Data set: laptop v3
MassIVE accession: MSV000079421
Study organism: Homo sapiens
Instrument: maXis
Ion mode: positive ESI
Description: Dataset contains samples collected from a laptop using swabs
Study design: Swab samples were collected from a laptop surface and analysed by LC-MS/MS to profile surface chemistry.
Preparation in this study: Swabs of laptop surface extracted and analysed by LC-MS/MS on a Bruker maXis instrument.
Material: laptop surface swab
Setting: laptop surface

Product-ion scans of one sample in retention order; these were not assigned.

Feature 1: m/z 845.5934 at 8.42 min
(845.5920,100), (843.5875,57), (844.0776,53), (842.5729,18), (843.0919,18), (815.0628,16), (841.5656,15), (775.5725,14), (842.6206,14), (841.8615,13)
(686.6715,12), (843.8399,12), (477.3565,12), (814.5961,12), (842.2308,12), (790.1919,11), (842.9985,11), (828.8837,11), (680.4742,11), (305.2078,10)
(280.1578,10), (520.6388,10)

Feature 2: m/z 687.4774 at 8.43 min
(687.4775,100), (405.2230,21), (685.4368,20), (515.3667,20), (109.0986,14), (685.4966,13), (429.2731,12), (493.3800,12), (406.2266,11), (459.2697,11)
(517.3796,10), (683.5059,10), (401.2293,10), (662.0855,9), (265.1465,9), (403.2334,9), (685.0248,9), (430.2822,9), (544.4176,8), (429.1359,8)
(666.1750,8), (142.9658,8)

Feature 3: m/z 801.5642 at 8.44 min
(801.5682,100), (799.5989,15), (189.0573,11), (519.3275,11), (799.5395,11), (545.3561,10), (519.2753,9), (797.6014,9), (590.7393,9), (798.5546,9)
(769.4503,8), (601.4016,8), (365.1575,8), (800.0615,8), (584.3575,8), (525.3995,8), (631.9258,8), (660.4417,8), (660.9725,8), (778.5510,8)
(285.1655,7), (529.4228,7)

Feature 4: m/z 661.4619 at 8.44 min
(661.4684,100), (361.2341,48), (362.2483,20), (377.2333,20), (659.4880,19), (212.0991,19), (659.4361,18), (489.3549,17), (319.1786,15), (403.2380,13)
(625.4241,13), (363.2430,12), (199.0145,12), (259.0908,11), (378.2443,11), (274.1456,11), (457.3332,11), (523.4459,11), (198.0703,11), (332.2643,10)
(658.4624,10), (448.3280,10)

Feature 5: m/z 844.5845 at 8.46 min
(844.5788,100), (842.5740,12), (818.8422,11), (265.9620,7), (842.0527,7), (469.9196,7), (430.9463,7), (841.5922,6), (815.0914,6), (807.0778,6)
(226.9502,5), (819.8688,5), (158.9677,5), (589.3580,5), (814.5692,5), (265.9956,5), (506.2466,5), (183.1464,5), (289.1486,5), (255.9349,5)
(558.4247,5), (586.3478,5)

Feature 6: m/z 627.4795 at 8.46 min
(627.4784,100), (345.2031,23), (371.2386,15), (347.2185,14), (625.4059,13), (625.4697,12), (561.4051,11), (255.1592,11), (157.1014,10), (625.9260,10)
(603.4214,10), (346.2132,9), (247.1455,9), (482.1993,8), (373.2504,8), (401.1788,8), (79.9250,8), (174.1344,8), (193.1532,8), (612.4135,8)
(111.0724,8), (356.9189,8)

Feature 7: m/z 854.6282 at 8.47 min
(854.6227,100), (226.9527,30), (852.5664,27), (851.5822,20), (599.4330,20), (852.0806,20), (469.3315,18), (852.2059,16), (851.8734,15), (840.0612,15)
(402.2270,15), (423.2590,14), (435.2917,14), (491.3336,14), (131.0034,14), (197.9808,14), (433.3481,13), (574.0587,13), (795.8187,13), (799.9584,13)
(512.7730,13), (225.0123,13)

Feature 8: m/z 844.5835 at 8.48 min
(844.5850,100), (226.9492,11), (841.5874,10), (842.5823,9), (820.8823,7), (803.8319,6), (843.0827,6), (819.2141,6), (822.5640,5), (775.7694,5)
(705.4639,5), (811.2253,5), (537.9176,5), (158.9640,5), (773.5887,5), (471.3365,5), (702.3881,5), (797.2549,5), (822.4727,4), (529.3002,4)
(818.2075,4), (823.4824,4)

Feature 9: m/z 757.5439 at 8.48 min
(757.5448,100), (755.5621,16), (501.2760,13), (753.4998,11), (267.1551,10), (503.2897,9), (401.2277,9), (133.1037,8), (476.3039,8), (271.1679,8)
(693.5070,8), (621.3837,7), (343.1950,7), (754.2426,7), (307.1527,7), (723.2152,7), (739.7151,7), (243.9426,7), (261.1310,6), (649.0931,6)
(385.2344,6), (529.3643,6)

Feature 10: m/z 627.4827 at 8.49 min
(627.4764,100), (345.2026,37), (625.4714,26), (625.4437,18), (346.2022,17), (625.4052,15), (375.2050,14), (347.2207,12), (609.0907,11), (313.1991,11)
(340.3496,11), (226.0638,11), (608.7733,10), (608.6801,10), (561.4018,10), (333.1953,9), (571.3850,9), (243.9395,9), (298.2410,9), (321.1432,9)
(344.8068,9), (624.9330,9)

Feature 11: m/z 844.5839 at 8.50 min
(844.5818,100), (226.9526,10), (842.5819,10), (822.2199,8), (841.5655,8), (197.9720,7), (819.8005,7), (820.5427,7), (826.2126,6), (818.1786,6)
(814.5536,6), (430.9105,5), (743.4520,5), (779.5128,5), (841.6092,5), (365.1241,5), (804.5109,5), (841.2677,5), (819.5467,5), (822.5555,5)
(841.5902,5), (803.5189,5)

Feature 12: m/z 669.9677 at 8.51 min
(669.9675,100), (668.4570,23), (226.9520,21), (361.2301,10), (311.2968,9), (667.4242,8), (667.7863,8), (667.4741,7), (666.6743,6), (666.4730,6)
(265.9653,6), (387.2429,6), (280.1549,5), (417.2250,5), (654.1770,5), (651.1924,5), (251.1195,5), (634.1736,5), (345.2317,5), (653.7067,5)
(654.4238,5), (664.5298,5)

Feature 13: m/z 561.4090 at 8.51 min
(561.4113,100), (447.2937,16), (559.3892,15), (303.1941,13), (349.9102,12), (558.3835,12), (173.1547,12), (559.4941,11), (261.2210,10), (252.8715,10)
(261.1490,10), (406.2258,10), (226.9558,10), (279.1071,10), (530.2707,10), (250.2600,10), (524.4893,10), (310.9039,9), (523.3605,9), (135.1164,9)
(183.1386,9), (409.2735,9)

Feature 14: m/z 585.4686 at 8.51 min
(585.4694,100), (317.1698,43), (583.4466,32), (329.2102,28), (411.3563,25), (301.1424,20), (167.1551,19), (301.1798,18), (158.9615,17), (299.1621,17)
(303.1998,17), (330.2130,17), (582.4468,17), (583.2895,17), (249.9392,16), (303.1582,16), (330.2419,16), (581.9246,16), (331.1966,16), (522.7420,16)
(163.1452,15), (177.1152,15)

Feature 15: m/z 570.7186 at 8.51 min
(570.7186,100), (568.4561,18), (315.1555,18), (158.9707,17), (417.3427,16), (226.9504,15), (317.1871,15), (129.9881,15), (200.9581,12), (289.1798,11)
(302.1447,11), (349.0367,11), (228.9658,10), (533.8668,10), (289.1491,10), (413.4074,10), (483.3712,10), (505.3794,10), (299.2653,9), (551.7075,9)
(291.1954,9), (436.2597,9)

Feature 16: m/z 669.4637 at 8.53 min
(669.4668,100), (667.4844,5), (361.2338,5), (226.9502,4), (665.4729,3), (667.1023,3), (666.7675,3), (417.2218,3), (265.9672,3), (386.2002,3)
(401.9460,2), (283.1230,2), (667.6298,2), (666.9136,2), (333.9451,2), (362.9382,2), (665.6282,2), (385.2026,2), (666.8278,2), (399.3054,2)
(667.9359,2), (666.4835,2)

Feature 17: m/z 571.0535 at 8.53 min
(571.0507,100), (315.1554,29), (317.1742,16), (568.3945,12), (569.3908,12), (316.2030,11), (445.2517,11), (315.1903,11), (565.0660,10), (121.0994,10)
(290.8556,10), (568.5173,10), (132.9889,10), (290.1845,9), (503.4040,9), (546.6927,9), (161.0138,9), (505.3858,8), (205.0833,8), (299.1550,8)
(425.1909,8), (473.3633,8)

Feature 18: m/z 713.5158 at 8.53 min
(713.5165,100), (711.9516,20), (629.4141,17), (431.2769,16), (709.5961,13), (429.2569,12), (630.4301,12), (710.7233,11), (265.9718,11), (519.3236,11)
(703.4052,11), (648.4697,11), (667.4526,11), (711.5521,10), (258.1573,10), (303.1649,10), (366.2589,10), (371.1464,10), (419.9055,10), (656.0979,10)
(677.1788,10), (219.0627,10)

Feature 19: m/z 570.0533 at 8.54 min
(567.3981,100), (570.0557,88), (129.9879,55), (158.9624,55), (315.1595,54), (567.4334,53), (459.3470,50), (226.9542,49), (566.4803,49), (485.3550,47)
(568.4116,45), (485.4015,42), (159.9659,40), (567.3439,40), (305.9864,39), (364.9281,39), (395.3596,39), (255.2071,37), (123.1100,36), (81.9971,36)
(218.0807,36), (316.1517,36)

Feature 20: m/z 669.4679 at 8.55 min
(669.4666,100), (226.9524,3), (653.6635,2), (666.4582,2), (361.2373,2), (265.9637,1), (311.3005,1), (667.4619,1), (667.5164,1), (158.9682,1)
(362.9233,1), (417.2252,1), (387.2127,1), (648.4657,1), (663.3928,1), (433.2747,1), (435.2596,1), (638.1816,1), (667.0982,1), (667.7986,1)
(301.1813,1), (609.3530,1)

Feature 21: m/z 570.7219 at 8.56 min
(570.7172,100), (315.1544,19), (343.2238,19), (417.3361,15), (226.9500,14), (545.6944,11), (568.3618,10), (568.4613,10), (465.0422,9), (186.2032,9)
(460.3456,9), (265.9717,9), (158.9667,9), (330.2096,9), (430.9185,8), (522.2924,8), (300.0852,8), (500.3191,8), (565.4641,8), (207.1592,7)
(269.9318,7), (364.6857,7)

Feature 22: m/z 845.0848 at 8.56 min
(845.0895,100), (841.5909,16), (842.5798,12), (841.8741,9), (820.8719,9), (819.8732,8), (841.6503,8), (842.8908,8), (842.2313,8), (761.7000,7)
(841.5479,7), (809.4940,7), (841.6353,7), (843.0523,7), (226.9483,7), (830.5344,7), (461.2121,6), (745.5035,6), (836.6893,6), (842.1338,6)
(366.1339,6), (469.3422,6)

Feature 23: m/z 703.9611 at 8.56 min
(669.9693,100), (669.4644,98), (226.9514,79), (701.4967,45), (670.4670,25), (430.9160,22), (362.9280,20), (417.2249,18), (670.9531,17), (365.1365,15)
(498.8949,15), (700.9756,15), (158.9645,14), (545.4265,11), (668.4578,11), (294.9401,11), (261.1139,11), (700.4777,11), (672.6595,11), (690.6959,11)
(496.2649,10), (686.6932,10)

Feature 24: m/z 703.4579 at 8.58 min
(669.9663,100), (669.4674,85), (226.9523,46), (701.4962,44), (670.4678,27), (700.5046,20), (430.9103,18), (701.4061,18), (663.4570,18), (362.9265,17)
(365.1399,16), (158.9611,15), (671.4786,12), (701.1898,11), (265.9690,10), (670.9670,10), (700.8143,10), (227.9668,9), (294.2234,9), (317.1769,9)
(417.2275,8), (399.2229,8)

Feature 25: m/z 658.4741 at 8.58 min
(401.2301,100), (658.4722,43), (654.9371,31), (655.4647,29), (402.2407,24), (634.0843,22), (634.4367,21), (656.4858,21), (655.9360,20), (173.1589,20)
(495.2655,18), (411.3647,15), (214.1537,15), (226.9543,15), (345.1967,14), (429.2679,13), (179.0793,13), (457.3284,13), (347.2915,12), (642.9028,12)
(622.9074,11), (155.1291,11)

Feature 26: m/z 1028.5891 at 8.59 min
(365.1360,100), (366.1384,28), (685.4348,13), (362.2488,5), (686.4382,5), (226.9529,4), (129.9890,4), (633.4636,4), (362.9283,4), (367.1471,4)
(1025.6930,4), (1010.3714,3), (1026.6974,3), (385.1722,3), (736.4695,3), (488.9842,3), (206.0646,3), (359.3435,3), (252.9793,3), (365.0619,3)
(987.6379,3), (511.7395,3)

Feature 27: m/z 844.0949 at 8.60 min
(844.0958,100), (841.5870,13), (226.9511,11), (842.5856,8), (265.9659,7), (819.8896,7), (794.7813,5), (824.8469,5), (830.9012,5), (331.1570,5)
(769.9766,5), (812.6995,5), (820.5585,5), (824.2311,5), (193.0819,5), (819.5359,5), (804.5341,5), (839.9077,5), (517.3143,5), (214.1580,5)
(257.0566,5), (199.1414,5)

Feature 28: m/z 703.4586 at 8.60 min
(669.4667,100), (669.9672,59), (701.4924,41), (670.4678,29), (226.9512,29), (362.9250,20), (430.9170,20), (158.9628,18), (663.4528,14), (670.9667,13)
(607.3942,11), (265.9614,9), (701.1783,9), (701.7355,9), (668.4736,8), (551.3231,7), (417.2207,6), (495.2586,6), (701.4106,6), (677.4594,6)
(685.4432,6), (685.7608,6)

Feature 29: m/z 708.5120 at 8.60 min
(495.2633,100), (439.2029,48), (383.1430,36), (551.3255,36), (496.2685,32), (384.1371,27), (365.1374,27), (670.4635,26), (663.4472,25), (226.9529,25)
(607.3912,24), (682.7854,24), (669.4853,23), (690.7064,20), (327.0784,16), (440.2179,16), (265.9555,15), (366.1436,15), (671.4747,15), (691.9521,15)
(664.4390,14), (608.3956,14)

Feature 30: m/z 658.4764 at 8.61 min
(401.2311,100), (658.4764,65), (551.3278,51), (495.2628,33), (655.4561,33), (402.2403,32), (655.9524,27), (655.4873,27), (607.3920,27), (593.4829,26)
(117.0915,25), (173.1564,24), (656.4759,23), (642.6570,22), (429.2840,20), (439.1906,19), (347.2189,19), (365.1529,19), (289.2397,19), (361.2340,18)
(115.1128,18), (656.5231,18)

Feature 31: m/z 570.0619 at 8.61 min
(570.0607,100), (226.9510,29), (129.9920,11), (357.2706,9), (362.9202,9), (226.9840,7), (504.4313,7), (219.0630,7), (565.7809,7), (435.2679,7)
(123.0065,7), (265.9586,6), (567.4133,6), (158.9624,6), (357.3035,6), (418.8475,6), (543.1610,6), (566.3771,6), (48.9223,6), (243.1453,6)
(301.1847,6), (550.3542,6)

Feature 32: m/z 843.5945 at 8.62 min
(843.5938,100), (226.9505,10), (841.5745,8), (227.9592,5), (265.9630,5), (812.0478,5), (827.1111,5), (809.7657,5), (820.2000,4), (819.5248,4)
(828.0150,4), (758.4710,4), (200.0938,4), (259.9180,4), (829.8413,4), (415.3184,4), (430.9138,4), (743.7292,4), (762.2106,4), (823.2252,4)
(840.6035,4), (840.7322,4)

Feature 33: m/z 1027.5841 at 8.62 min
(365.1357,100), (366.1410,28), (685.4407,16), (367.1409,8), (686.4407,7), (226.9509,6), (158.9681,4), (243.1008,3), (363.2153,3), (363.2479,3)
(368.1992,3), (603.4476,3), (401.9282,3), (473.3749,3), (227.9487,2), (681.4144,2), (362.9157,2), (321.1949,2), (399.1989,2), (527.3812,2)
(201.9377,2), (988.8941,2)

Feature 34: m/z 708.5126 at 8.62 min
(495.2652,100), (439.2060,63), (327.0720,48), (551.3290,47), (607.3859,47), (383.1402,43), (663.4641,42), (496.2736,31), (384.1494,24), (670.4704,24)
(440.2094,23), (552.3451,22), (497.2739,22), (704.5112,21), (665.4592,21), (705.5203,20), (307.1161,20), (365.1365,19), (670.9734,19), (664.4694,17)
(617.7069,16), (686.1274,16)

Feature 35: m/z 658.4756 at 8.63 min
(401.2293,100), (658.4769,45), (655.4638,35), (439.2044,26), (551.3268,22), (402.2368,21), (607.3866,16), (265.9621,14), (495.2611,14), (399.2148,13)
(561.4095,13), (654.9477,13), (630.4040,12), (361.2353,12), (656.4805,12), (231.1936,12), (412.3734,11), (173.1562,11), (620.9236,10), (637.3962,9)
(638.7646,9), (458.8578,9)

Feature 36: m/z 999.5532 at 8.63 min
(337.1043,100), (685.4398,23), (338.1064,22), (686.4380,11), (335.1871,7), (685.5161,7), (265.9605,7), (226.9512,7), (129.9890,6), (997.7108,6)
(337.1951,5), (257.1172,5), (363.9190,5), (149.0548,5), (336.1955,5), (221.1104,5), (716.4817,5), (361.2140,5), (514.3292,5), (208.0417,4)
(663.4851,4), (158.9667,4)

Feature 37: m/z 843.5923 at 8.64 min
(843.5898,100), (158.9641,6), (840.5944,6), (265.9684,5), (841.6291,5), (226.9494,4), (451.1672,4), (841.4979,4), (211.1392,4), (840.3234,4)
(692.8871,3), (817.5496,3), (839.6263,3), (819.5359,3), (184.1131,3), (817.8763,3), (841.5828,3), (825.7501,3), (841.6185,3), (403.0190,3)
(546.4796,3), (785.1140,3)

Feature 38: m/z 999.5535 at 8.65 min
(337.1049,100), (338.1109,29), (685.4341,28), (226.9539,15), (686.4385,14), (335.2217,12), (997.7059,11), (333.2007,10), (339.1216,10), (265.9602,9)
(996.6669,9), (158.9674,9), (154.1324,8), (340.1295,8), (317.1695,7), (664.9351,7), (675.4604,7), (408.2605,7), (285.0218,7), (711.4719,7)
(365.1306,6), (471.3930,6)

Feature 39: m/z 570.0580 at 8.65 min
(570.0577,100), (158.9648,25), (226.9546,14), (460.2174,12), (505.3956,11), (551.8432,10), (567.9065,9), (317.2191,8), (198.9954,8), (373.2261,8)
(204.0795,8), (228.9825,8), (532.0858,8), (235.1409,8), (555.4085,8), (120.9858,7), (453.3324,7), (140.8271,7), (159.9635,7), (199.1553,7)
(397.4445,7), (509.4249,7)

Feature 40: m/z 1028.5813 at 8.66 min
(365.1359,100), (366.1417,34), (685.4277,25), (226.9497,14), (367.1451,12), (686.4404,6), (158.9698,6), (685.5237,5), (257.1394,4), (933.9973,4)
(364.8298,4), (1011.5781,4), (512.2654,4), (672.9998,4), (129.9834,4), (243.0960,4), (547.9444,4), (129.0559,4), (216.9226,4), (298.1725,4)
(472.3434,4), (1004.9639,4)

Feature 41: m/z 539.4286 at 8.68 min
(539.4276,100), (470.3537,17), (165.0896,16), (345.0881,14), (95.0885,14), (158.9668,13), (184.8892,12), (362.9295,12), (298.2038,12), (200.9528,11)
(469.3242,11), (129.9862,11), (284.3310,11), (293.1568,10), (311.2096,10), (261.1443,10), (265.9557,10), (302.2212,10), (419.2549,10), (537.6028,10)
(226.9561,9), (250.2950,9)

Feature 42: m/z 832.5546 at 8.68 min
(764.5571,100), (830.6014,54), (158.9662,37), (765.5673,35), (226.9504,30), (766.5688,29), (786.5643,28), (829.6191,26), (809.8573,22), (175.0389,22)
(816.2926,21), (818.2368,21), (545.8668,19), (621.8956,19), (535.4219,19), (485.3300,19), (386.2033,18), (634.4100,18), (798.4996,18), (790.5515,18)
(239.1589,18), (812.8476,18)

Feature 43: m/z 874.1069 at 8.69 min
(874.1061,100), (844.0917,78), (871.6395,56), (872.5966,48), (265.9616,45), (226.9523,44), (430.9025,38), (844.5894,33), (870.5569,31), (430.9688,29)
(764.5646,29), (843.5977,28), (871.9079,27), (869.6551,25), (870.6174,24), (872.0195,24), (401.9376,23), (871.2502,20), (537.9103,20), (844.4969,20)
(819.5576,20), (498.8931,19)

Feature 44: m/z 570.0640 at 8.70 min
(570.0587,100), (226.9507,29), (158.9643,28), (567.4233,16), (551.5687,15), (551.0831,15), (261.1474,14), (129.9942,14), (568.3956,14), (499.3729,13)
(355.2318,12), (108.9226,12), (225.2251,11), (137.1399,11), (209.9941,11), (291.1822,11), (337.1594,11), (509.4259,11), (161.1279,10), (278.2148,10)
(436.2981,10), (302.1834,10)

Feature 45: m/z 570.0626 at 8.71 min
(570.0565,100), (226.9523,27), (158.9639,22), (315.1972,14), (499.3842,13), (96.0938,11), (183.1095,11), (566.8753,11), (568.5573,10), (265.9566,10)
(364.9967,10), (268.1743,10), (399.2910,10), (567.8937,9), (160.9665,9), (539.1330,9), (158.0582,9), (299.2455,9), (265.8996,8), (301.2440,8)
(287.2459,8), (292.1808,8)

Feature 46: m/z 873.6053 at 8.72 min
(873.6090,100), (843.5954,28), (870.5908,24), (226.9504,18), (871.6092,17), (844.0952,16), (871.2518,16), (265.9597,15), (852.2010,15), (869.6227,14)
(854.8848,14), (430.9130,14), (842.7127,12), (871.6702,12), (566.8953,12), (117.0788,11), (764.5803,11), (869.6832,11), (766.5719,10), (870.6550,10)
(854.2313,10), (469.9237,10)

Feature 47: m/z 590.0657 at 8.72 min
(590.0670,100), (570.3839,34), (263.1625,30), (587.4349,23), (305.1766,18), (570.0683,17), (588.5500,17), (301.2077,17), (121.1042,15), (588.3912,15)
(571.0610,15), (571.3692,14), (587.9037,13), (568.3298,13), (587.5389,13), (392.3281,12), (570.5410,12), (142.9413,11), (350.2573,11), (523.3802,11)
(571.4094,11), (175.1496,11)

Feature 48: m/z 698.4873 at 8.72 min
(698.4882,100), (226.9509,47), (430.9112,23), (679.1840,20), (362.9325,15), (417.2278,12), (669.4484,12), (695.4968,11), (696.9691,10), (265.9655,9)
(683.0051,9), (588.7285,8), (566.8990,8), (657.4280,8), (665.5779,8), (355.1870,8), (688.1910,7), (158.9684,7), (604.3772,7), (695.7872,7)
(119.9624,7), (311.2894,7)

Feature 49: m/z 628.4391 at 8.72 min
(628.4331,100), (625.4865,24), (625.4407,23), (317.1745,21), (626.4686,20), (559.4299,16), (345.1997,15), (610.4053,13), (265.9612,13), (341.2685,12)
(347.2264,12), (592.4302,12), (315.1902,11), (219.1135,11), (625.6528,11), (280.2054,11), (348.2245,11), (605.0731,10), (612.7953,10), (130.9927,10)
(291.1891,10), (347.1937,10)

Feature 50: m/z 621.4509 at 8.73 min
(621.4483,100), (619.4543,15), (433.3476,10), (619.5067,8), (211.0970,8), (365.1382,7), (311.2966,7), (603.4483,6), (339.2434,5), (275.1090,5)
(226.9526,5), (590.7646,5), (109.1219,5), (482.6905,5), (153.0976,5), (434.3504,5), (618.5203,5), (313.2196,5), (342.2093,5), (559.3296,5)
(619.7158,5), (285.1130,4)

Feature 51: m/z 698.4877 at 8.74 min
(698.4880,100), (430.9153,12), (362.9225,8), (226.9494,7), (158.9619,5), (632.5535,4), (443.2413,4), (694.9703,4), (446.2397,4), (589.7321,4)
(613.3710,4), (631.4916,4), (695.5623,4), (696.5253,4), (549.6741,3), (679.6930,3), (321.2487,3), (629.4515,3), (696.7828,3), (199.1472,3)
(672.7895,3), (289.1024,3)

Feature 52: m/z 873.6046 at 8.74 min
(873.6015,100), (226.9534,23), (871.6376,21), (870.5928,21), (870.6392,18), (844.0938,18), (843.5828,16), (871.6987,15), (533.4185,12), (869.8804,11)
(401.9406,11), (853.5506,10), (764.5662,9), (844.5882,9), (752.2251,9), (365.1321,8), (871.9040,8), (869.6168,8), (871.8580,8), (430.9149,8)
(791.1838,8), (561.4621,7)

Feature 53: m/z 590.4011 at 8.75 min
(590.4009,100), (587.4210,16), (587.4600,14), (570.0632,13), (588.5147,13), (570.7196,12), (511.2765,11), (588.3744,11), (305.1739,10), (587.5118,10)
(588.0287,9), (268.8812,9), (142.9385,8), (587.5415,8), (285.1869,8), (122.0997,7), (281.3080,7), (178.9038,7), (277.1786,7), (571.0728,7)
(525.5704,7), (588.4540,7)

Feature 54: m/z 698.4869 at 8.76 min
(698.4891,100), (226.9547,11), (311.2916,5), (417.2238,4), (696.4646,4), (418.2242,3), (646.4218,2), (669.4647,2), (680.4543,2), (362.9261,2)
(679.9287,2), (696.9661,2), (627.4545,2), (679.1792,2), (696.8664,2), (544.3066,2), (643.4216,2), (686.5685,2), (695.4992,2), (674.1202,2)
(666.5057,2), (634.6052,2)

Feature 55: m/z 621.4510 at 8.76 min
(621.4469,100), (619.4468,21), (433.3411,13), (211.0952,11), (94.0732,8), (284.1599,8), (197.9786,8), (209.0814,7), (395.3820,7), (172.1046,7)
(617.3958,7), (65.9007,7), (215.0641,7), (226.9499,7), (263.0856,6), (524.5765,6), (618.7355,6), (547.3171,6), (590.3982,6), (618.4950,6)
(165.0538,6), (167.0088,6)

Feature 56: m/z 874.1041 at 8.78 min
(874.0998,100), (226.9518,23), (362.9243,19), (265.9629,19), (843.5901,18), (871.6202,14), (844.0898,13), (852.8806,13), (871.2303,10), (853.5694,10)
(855.2430,10), (853.9303,9), (401.9460,9), (870.5867,9), (834.3436,8), (870.9062,8), (871.4962,8), (829.5199,8), (871.5737,8), (831.9156,7)
(854.2289,7), (869.6254,7)

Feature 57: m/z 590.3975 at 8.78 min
(590.4002,100), (587.3944,29), (587.4626,22), (142.9373,21), (587.5411,15), (570.0653,13), (576.7788,13), (588.1287,13), (587.8785,12), (305.1798,11)
(565.7097,11), (588.3784,11), (555.3662,11), (203.1403,10), (307.1840,10), (195.0986,10), (402.1401,10), (277.1472,10), (571.0779,10), (525.3961,10)
(129.9883,9), (511.2896,9)

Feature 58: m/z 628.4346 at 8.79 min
(628.4366,100), (317.1750,20), (345.2058,15), (226.9499,13), (218.9246,11), (626.6624,10), (625.4583,10), (606.7195,9), (609.0827,9), (318.1725,9)
(343.2305,9), (626.4388,8), (626.5250,8), (609.6374,8), (200.9525,8), (609.9173,8), (281.1307,7), (256.9704,7), (300.1570,7), (333.1660,7)
(346.2485,7), (376.9309,6)

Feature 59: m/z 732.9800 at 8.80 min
(698.4846,100), (698.9865,63), (699.4916,54), (729.5271,20), (730.5332,18), (430.9207,17), (226.9542,16), (699.1189,10), (730.0187,10), (730.4811,10)
(337.1101,9), (715.4509,9), (715.6973,9), (158.9716,8), (719.1943,8), (729.6107,8), (716.2131,8), (697.4916,7), (714.0322,7), (271.0665,7)
(712.9152,7), (715.9556,7)

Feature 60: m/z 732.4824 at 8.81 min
(698.4819,100), (698.9844,72), (699.4901,39), (226.9523,29), (699.9930,19), (730.5492,14), (729.5368,13), (695.6833,10), (446.2882,8), (697.5098,8)
(706.0015,8), (663.4523,8), (365.1290,8), (701.6807,8), (516.8422,8), (249.1627,7), (361.2572,7), (527.2471,7), (665.4668,7), (715.9592,7)
(729.1327,7), (555.3930,7)
